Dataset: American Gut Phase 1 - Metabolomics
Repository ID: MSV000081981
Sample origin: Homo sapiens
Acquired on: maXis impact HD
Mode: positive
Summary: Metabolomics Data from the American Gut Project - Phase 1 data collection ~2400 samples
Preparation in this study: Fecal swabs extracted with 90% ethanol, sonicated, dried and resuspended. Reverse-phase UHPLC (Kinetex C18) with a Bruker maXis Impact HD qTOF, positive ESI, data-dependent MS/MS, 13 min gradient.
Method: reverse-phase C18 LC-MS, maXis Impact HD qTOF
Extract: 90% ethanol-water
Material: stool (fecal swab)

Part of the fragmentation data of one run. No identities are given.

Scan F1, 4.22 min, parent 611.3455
[611.3459,87]|[609.3248,8]|[608.3082,7]|[591.3369,7]|[590.3224,18]|[567.3253,10]|[531.3019,10]|[515.3357,7]|[465.2168,7]|[389.6512,8]|[347.1921,7]|[294.1906,11]|[293.1859,100]|[275.1765,40]|[233.1674,7]|[168.1016,58]|[166.0767,8]|[150.0897,44]

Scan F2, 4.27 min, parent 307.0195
[307.0215,100]|[305.1601,7]|[293.1898,5]|[272.1650,5]|[261.0107,36]|[229.0435,5]|[227.1888,3]|[221.9821,4]|[220.9898,7]|[219.9885,17]|[219.2753,3]|[203.1275,4]|[203.0251,28]|[197.0311,3]|[181.0986,5]|[159.0059,3]|[147.1147,4]|[122.0170,3]

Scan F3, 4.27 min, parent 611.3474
[611.3446,48]|[609.3414,11]|[606.8240,6]|[568.2233,7]|[367.8786,6]|[346.1910,6]|[294.1829,8]|[293.1840,100]|[275.1740,38]|[250.1585,6]|[233.1634,15]|[232.1267,7]|[199.0161,6]|[178.1208,8]|[177.1078,6]|[169.1068,10]|[168.0997,70]|[150.0905,32]

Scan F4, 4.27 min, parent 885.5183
[885.5108,100]|[883.5088,13]|[881.4678,14]|[869.0035,14]|[761.4203,13]|[760.4280,34]|[703.3600,11]|[683.1414,13]|[651.3832,11]|[636.3597,20]|[635.3363,15]|[564.7925,13]|[561.3109,12]|[539.3115,17]|[513.0304,11]|[343.1581,26]|[325.1606,13]|[188.1141,12]

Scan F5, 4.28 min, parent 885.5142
[885.5046,100]|[883.5040,16]|[881.4908,9]|[805.3757,9]|[760.4338,30]|[740.0437,12]|[636.3491,11]|[635.3406,19]|[583.1382,11]|[510.2628,13]|[472.1142,8]|[457.1166,8]|[386.2830,11]|[383.1466,9]|[343.1655,14]|[291.0233,9]|[287.1922,8]|[144.0602,10]

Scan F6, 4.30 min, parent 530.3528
[530.3561,71]|[528.7985,7]|[528.3145,7]|[528.2550,9]|[515.3329,12]|[514.3287,17]|[513.3305,59]|[504.2593,9]|[353.2084,6]|[292.1364,7]|[266.1685,6]|[219.1136,6]|[187.1312,7]|[177.1102,11]|[173.0937,7]|[144.1033,8]|[143.1061,100]|[133.0866,7]

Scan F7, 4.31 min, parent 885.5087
[885.5125,100]|[883.5150,26]|[882.4133,10]|[881.1171,12]|[760.4298,20]|[679.7978,11]|[651.9315,10]|[635.3406,57]|[555.2790,12]|[537.2794,12]|[454.3045,11]|[440.2178,13]|[436.2279,16]|[433.1839,11]|[344.1783,20]|[343.1639,29]|[303.1091,12]|[199.1341,11]

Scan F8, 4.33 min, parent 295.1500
[295.1529,100]|[277.2158,5]|[273.0718,6]|[261.1556,8]|[255.0847,5]|[235.1309,5]|[233.1060,5]|[213.1142,6]|[195.1333,5]|[189.0836,5]|[175.1100,10]|[165.0201,7]|[157.1021,5]|[153.1251,6]|[135.1157,5]|[125.1013,7]|[110.1011,7]|[109.0973,6]

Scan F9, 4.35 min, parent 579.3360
[579.3334,100]|[577.3308,9]|[552.5784,6]|[447.7285,9]|[433.4422,7]|[310.1928,7]|[280.1530,7]|[261.1425,10]|[257.1642,9]|[254.1403,8]|[208.1378,9]|[201.1398,7]|[199.1304,7]|[144.0733,6]|[137.0585,9]|[133.0833,17]|[99.9837,7]|[89.0567,6]

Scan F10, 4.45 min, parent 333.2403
[333.2439,100]|[315.2827,9]|[280.1499,12]|[279.2036,11]|[271.2031,19]|[245.1344,12]|[227.1945,11]|[225.0019,13]|[218.8673,9]|[185.1340,9]|[175.1477,34]|[171.0827,10]|[163.1490,11]|[133.1054,10]|[130.0620,11]|[97.0531,9]|[95.0843,11]|[81.0349,10]

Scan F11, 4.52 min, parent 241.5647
[225.1073,15]|[223.1634,10]|[191.0331,9]|[190.0329,61]|[188.0714,57]|[178.0260,10]|[174.0704,11]|[163.0259,9]|[161.0673,18]|[144.1676,9]|[142.0671,100]|[142.0305,30]|[121.1039,11]|[119.0134,35]|[101.0049,30]|[97.9881,9]|[95.0824,9]|[86.0005,11]

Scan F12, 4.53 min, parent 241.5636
[226.0874,20]|[207.1340,18]|[190.0627,21]|[190.0324,81]|[189.0750,39]|[188.0755,100]|[185.0252,17]|[179.0596,16]|[176.0188,17]|[149.1365,18]|[144.0719,26]|[142.0658,77]|[125.0370,22]|[124.0891,17]|[120.0437,16]|[119.0147,65]|[101.0035,26]|[80.0490,16]

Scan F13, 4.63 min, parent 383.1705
[383.1681,38]|[381.1880,100]|[367.2237,8]|[323.1508,5]|[322.1996,6]|[321.1648,16]|[249.1399,5]|[213.1219,5]|[199.1499,7]|[173.1008,7]|[172.0855,4]|[161.1300,7]|[161.0071,5]|[135.0840,5]|[133.1039,5]|[128.0646,4]|[121.0982,6]|[87.0446,13]

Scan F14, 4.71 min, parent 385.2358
[385.2403,100]|[383.2169,28]|[383.1699,23]|[369.2307,13]|[367.2188,17]|[335.3899,10]|[331.2060,18]|[321.2266,10]|[264.1282,11]|[241.1631,11]|[225.0450,10]|[213.1276,22]|[209.1534,14]|[205.0909,12]|[147.0811,21]|[133.0990,16]|[121.1037,14]|[121.0691,11]

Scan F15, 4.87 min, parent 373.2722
[373.2682,90]|[356.2661,26]|[355.2616,100]|[337.2474,26]|[327.2655,58]|[309.2582,33]|[261.1825,16]|[229.1611,15]|[215.1803,22]|[201.1635,14]|[199.1470,33]|[183.1149,18]|[163.1475,25]|[161.1316,21]|[159.1151,16]|[145.0972,26]|[119.0852,16]|[109.1005,17]

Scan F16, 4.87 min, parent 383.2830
[366.2625,3]|[365.2529,12]|[172.1401,12]|[171.1367,100]|[89.0588,3]

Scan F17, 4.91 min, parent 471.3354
[471.3372,4]|[454.3113,7]|[453.3035,19]|[172.1406,13]|[171.1369,100]|[133.0849,2]

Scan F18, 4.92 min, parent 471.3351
[471.3342,4]|[454.3122,5]|[453.3060,18]|[172.1396,12]|[171.1368,100]|[133.0831,4]|[89.0587,3]

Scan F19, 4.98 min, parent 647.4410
[647.4424,17]|[630.4125,4]|[629.4118,13]|[507.2785,3]|[303.2162,2]|[177.1118,3]|[172.1413,8]|[171.1370,100]|[133.0850,9]|[89.0587,7]

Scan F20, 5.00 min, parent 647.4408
[647.4411,23]|[630.4136,5]|[629.4089,15]|[507.2750,3]|[347.2422,2]|[177.1127,4]|[172.1403,11]|[171.1367,100]|[133.0851,9]|[89.0599,6]

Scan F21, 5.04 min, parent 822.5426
[822.5440,58]|[820.4538,5]|[819.5372,4]|[819.5028,4]|[819.4399,4]|[447.2840,4]|[447.2397,5]|[435.2781,5]|[433.2486,3]|[430.2241,4]|[429.2383,17]|[413.2593,4]|[373.2784,6]|[362.1538,4]|[267.1177,3]|[172.1423,6]|[171.1368,100]|[133.0829,15]

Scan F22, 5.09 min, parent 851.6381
[849.4913,15]|[816.4846,15]|[467.2810,37]|[466.2910,30]|[465.2710,25]|[463.2585,21]|[462.3174,32]|[445.3531,16]|[445.2318,21]|[444.3541,37]|[443.3534,100]|[426.3414,16]|[425.3411,86]|[407.3307,27]|[397.3442,18]|[391.2831,17]|[171.1158,21]|[133.1017,16]

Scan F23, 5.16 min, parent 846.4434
[438.1987,4]|[437.1925,36]|[433.2419,10]|[432.2366,35]|[417.2154,5]|[416.2152,27]|[415.2111,100]|[281.1373,10]|[147.0656,2]|[136.0829,3]|[135.0799,19]|[120.0878,4]|[119.0848,45]

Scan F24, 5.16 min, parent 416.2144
[416.2161,3]|[147.0646,2]|[135.0794,14]|[129.0535,2]|[120.0881,10]|[119.0846,100]|[107.0848,2]

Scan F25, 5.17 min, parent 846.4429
[438.1989,3]|[437.1934,35]|[433.2426,14]|[432.2368,36]|[417.2164,3]|[416.2141,26]|[415.2109,100]|[281.1378,11]|[147.0656,3]|[135.0796,18]|[129.0546,2]|[120.0878,4]|[119.0845,48]

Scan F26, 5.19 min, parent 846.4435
[438.1957,5]|[437.1923,36]|[433.2417,10]|[432.2392,35]|[417.2152,3]|[416.2128,29]|[415.2112,100]|[282.1385,3]|[281.1353,16]|[147.0648,4]|[136.0835,3]|[135.0795,29]|[129.0538,3]|[120.0888,8]|[119.0845,64]|[103.0400,2]

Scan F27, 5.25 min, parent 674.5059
[674.5079,100]|[672.3345,10]|[671.3436,9]|[658.4813,13]|[657.4813,28]|[510.2738,11]|[387.1238,9]|[359.1586,11]|[358.1193,9]|[357.1494,13]|[343.1432,13]|[291.2186,11]|[237.1646,9]|[194.0272,9]|[176.1351,15]|[175.1326,22]|[131.0677,14]|[117.0883,54]

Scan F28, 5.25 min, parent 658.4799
[658.4855,8]|[655.3301,9]|[655.2870,11]|[582.3148,7]|[535.2933,7]|[478.2431,7]|[407.2990,8]|[354.2115,6]|[343.1372,7]|[292.2112,11]|[291.2127,18]|[253.2184,6]|[249.1730,7]|[233.1728,45]|[175.1310,85]|[117.0902,100]|[101.0968,9]|[99.0803,6]

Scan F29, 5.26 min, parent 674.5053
[674.5070,100]|[665.3475,12]|[661.2792,11]|[658.4907,13]|[657.4796,29]|[642.0329,12]|[616.3991,11]|[515.7820,11]|[404.3801,11]|[357.1488,36]|[252.1864,10]|[233.1726,15]|[195.1257,10]|[175.1289,20]|[117.0905,31]|[101.0946,14]|[97.1019,11]|[89.0612,12]

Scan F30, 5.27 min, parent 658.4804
[655.3183,11]|[485.1237,9]|[407.2923,8]|[349.2606,15]|[293.1455,7]|[291.2142,35]|[253.2145,9]|[234.1751,14]|[233.1757,39]|[185.1520,13]|[176.1302,10]|[175.1314,100]|[135.1046,12]|[133.0849,10]|[118.0942,8]|[117.0902,83]|[105.0676,8]|[102.0997,9]
